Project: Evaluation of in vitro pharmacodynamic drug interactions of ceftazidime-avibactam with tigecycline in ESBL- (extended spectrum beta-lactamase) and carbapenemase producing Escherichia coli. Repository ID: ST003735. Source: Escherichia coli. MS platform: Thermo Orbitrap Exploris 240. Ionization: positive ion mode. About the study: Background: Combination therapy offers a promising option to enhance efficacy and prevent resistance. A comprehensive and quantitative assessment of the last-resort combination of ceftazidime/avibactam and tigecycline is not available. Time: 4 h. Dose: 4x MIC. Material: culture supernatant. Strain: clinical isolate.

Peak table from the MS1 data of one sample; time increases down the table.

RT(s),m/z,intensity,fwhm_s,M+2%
266,516.3286,9.0e5,17,-
266,536.3046,8.4e5,13,-
266,492.2784,7.5e5,18,-
267,229.1483,5.6e6,9,-
267,212.0738,2.0e6,14,-
267,711.4748,2.0e6,10,-
267,229.2029,1.9e6,4,-
267,508.2523,1.0e6,20,-
267,755.5007,1.0e6,10,-
267,701.4429,8.2e5,17,-
267,620.3641,6.0e5,20,-
267,743.4724,4.9e5,17,-
268,392.2176,2.3e6,17,-
268,417.2161,2.3e6,16,-
268,358.2079,1.5e6,8,-
268,299.1596,1.2e6,9,-
268,552.2783,9.0e5,22,-
268,424.2631,8.6e5,20,-
268,527.3066,6.2e5,7,-
268,106.0497,5.4e5,19,-
268,255.1698,5.1e5,5,-
268,591.3521,5.1e5,27,-
268,209.0919,5.0e5,8,-
268,297.1553,5.0e5,13,-
269,225.1597,4.5e6,12,-
269,243.1830,1.3e6,11,-
269,559.3803,1.2e6,15,-
269,221.0918,1.1e6,18,-
269,132.0982,1.1e6,13,-
270,229.1084,1.3e6,7,-
270,242.1924,9.4e5,7,-
270,173.1395,9.1e5,10,-
270,714.4742,7.4e5,8,-
270,633.3958,5.4e5,8,-
270,334.2233,4.7e5,24,-
271,201.1232,4.3e6,16,-
271,229.1729,6.6e5,8,-
271,188.0704,5.3e5,9,-
271,543.3855,4.7e5,8,-
271,173.1282,3.7e6,15,-
271,663.4274,2.0e6,12,-
271,158.0962,2.0e6,8,-
271,171.1126,4.8e5,42,-
272,214.0861,1.9e6,9,-
272,685.4093,8.5e5,14,-
274,473.2963,3.8e6,18,-
274,297.1263,6.8e5,13,-
274,130.0973,5.3e5,11,-
275,333.2209,5.9e6,23,-
275,423.2597,2.9e6,37,-
275,626.3749,2.0e6,10,-
275,264.1359,1.1e6,5,-
275,433.2440,8.4e5,12,-
275,547.3523,5.6e5,23,-
276,229.1485,2.1e6,5,-
276,287.1710,1.7e6,21,-
276,562.3700,9.7e5,30,-
276,297.1712,8.5e5,14,-
276,263.1251,8.0e5,8,-
276,136.0745,5.5e5,17,-
276,246.1889,5.4e5,34,-
276,300.1915,4.6e5,7,-
277,278.1384,4.7e5,11,-
278,207.0874,9.7e5,14,-
279,311.1022,5.3e6,9,-
279,302.2070,1.4e6,19,-
279,479.2970,1.2e6,44,-
279,564.3383,1.1e6,18,-
279,589.3219,8.2e5,8,-
279,333.1207,6.3e5,13,-
279,654.3487,5.1e5,10,-
280,523.3118,2.8e6,11,-
280,103.0541,2.7e6,7,-
280,546.3490,1.8e6,35,-
280,557.2962,1.5e6,10,-
280,542.3538,1.4e6,13,-
280,566.2711,5.9e5,8,-
280,317.1467,5.8e5,12,-
280,443.2494,5.3e5,10,-
280,354.2134,5.1e5,11,-
280,666.3326,4.7e5,11,-
280,643.4009,4.6e5,18,-
281,187.1439,3.3e6,12,-
281,131.0489,2.2e6,7,-
281,457.3016,2.0e6,14,-
281,596.3548,1.2e6,12,-
281,236.0915,9.1e5,8,-
281,104.0527,7.3e5,16,-
281,355.2029,6.4e5,12,-
281,334.1394,6.2e5,9,-
281,442.2654,5.3e5,14,-
282,136.0756,1.5e6,13,-
282,333.1438,8.5e5,13,-
282,614.2707,7.5e5,7,-
282,315.2103,4.9e5,16,-
283,600.3227,1.4e6,12,-
283,251.1223,7.5e5,12,-
284,370.1735,5.1e6,16,-
284,354.1995,3.3e6,21,-
284,288.1484,2.9e6,11,-
284,192.1017,2.3e6,20,-
284,452.2497,6.7e5,18,-
284,458.3049,6.0e5,13,-
284,586.3072,4.8e5,10,-
284,620.2914,4.6e5,4,-
285,166.0797,1.3e6,5,-
285,523.2392,9.8e5,19,-
285,166.1143,9.1e5,20,-
285,266.1460,7.1e5,14,-
285,103.0541,4.7e6,8,-
285,491.2858,4.4e6,12,-
285,65.7851,2.0e6,16,-
285,190.0860,2.0e6,10,-
285,251.1363,1.5e6,15,-
285,228.4164,1.4e6,7,-
285,577.3413,1.0e6,10,-
285,595.2751,7.5e5,9,-
285,65.7845,7.1e5,20,-
285,118.0649,6.6e5,18,-
285,517.3419,6.2e5,20,-
285,601.3263,5.0e5,18,-
285,91.0535,4.7e5,12,-
285,335.1792,4.7e5,4,-
286,537.2546,2.7e6,17,-
286,314.2070,2.3e6,29,-
286,107.0490,1.6e6,13,-
286,371.1768,1.1e6,14,-
286,481.2651,1.1e6,12,-
286,634.3068,1.0e6,14,-
286,77.0378,6.4e5,5,-
286,129.1020,5.1e5,7,-
286,355.2333,4.9e5,29,-
286,171.1028,4.9e5,16,-
286,193.1049,4.6e5,18,-
287,149.0595,6.0e6,15,-
287,468.2809,6.1e5,20,-
287,554.3175,6.1e5,20,-
287,335.1710,4.8e5,7,-
288,264.1359,5.9e6,15,-
288,301.0944,4.2e6,13,11
288,525.2700,3.8e6,13,-
288,131.0490,3.7e6,10,-
288,166.0903,3.6e6,16,67
288,285.1205,3.2e6,13,-
288,263.1505,2.9e6,15,-
288,126.1007,2.8e6,16,-
288,305.1735,2.7e6,11,-
288,576.3380,1.8e6,14,-
288,166.0925,1.3e6,10,-
288,120.0842,1.1e6,7,-
288,611.3580,9.3e5,17,-
288,178.0860,9.2e5,13,-
288,267.1101,8.5e5,15,-
288,121.0776,7.2e5,13,-
288,217.1333,6.1e5,17,-
288,513.2674,5.9e5,18,-
289,166.0908,3.6e6,9,68
289,166.0813,3.0e6,7,-
289,265.1425,2.3e6,8,-
289,166.0936,1.1e6,12,-
290,228.4169,1.4e6,20,-
290,263.0827,1.2e6,9,-
290,509.2387,1.2e6,10,-
290,245.1281,8.2e5,16,-
290,285.0633,7.1e5,10,-
290,166.0579,6.4e5,5,-
290,264.1320,5.6e5,6,-
291,263.1979,2.1e6,14,-
291,214.0861,1.6e6,10,-
291,268.1327,1.4e6,13,-
291,526.2733,1.2e6,13,-
291,471.2918,1.0e6,18,-
291,263.1160,8.9e5,13,-
291,588.2895,8.4e5,7,-
291,263.0769,8.2e5,6,-
291,510.2421,6.8e5,8,-
291,122.0962,6.6e5,25,-
291,547.2517,6.1e5,10,-
292,247.1074,5.1e6,18,-
292,158.0962,1.4e6,10,-
292,105.0697,9.5e5,11,-
293,72.0805,1.9e6,4,-
293,129.1020,6.0e5,6,-
293,604.2631,5.8e5,9,-
293,636.3589,5.5e5,16,-
294,610.3546,2.8e6,17,-
294,648.3103,7.4e5,16,-
294,409.2157,6.8e5,13,-
294,556.2632,5.0e5,7,-
295,550.3226,5.1e6,15,-
295,516.3384,2.3e6,16,-
295,258.1816,8.8e5,6,-
295,157.0969,7.8e5,15,-
295,540.2894,5.7e5,3,-
295,608.3644,4.6e5,13,-
296,132.0805,2.0e6,13,-
296,372.1761,1.3e6,30,-
296,86.1066,8.5e5,5,-
296,504.2738,8.4e5,13,-
296,86.0858,7.9e5,18,-
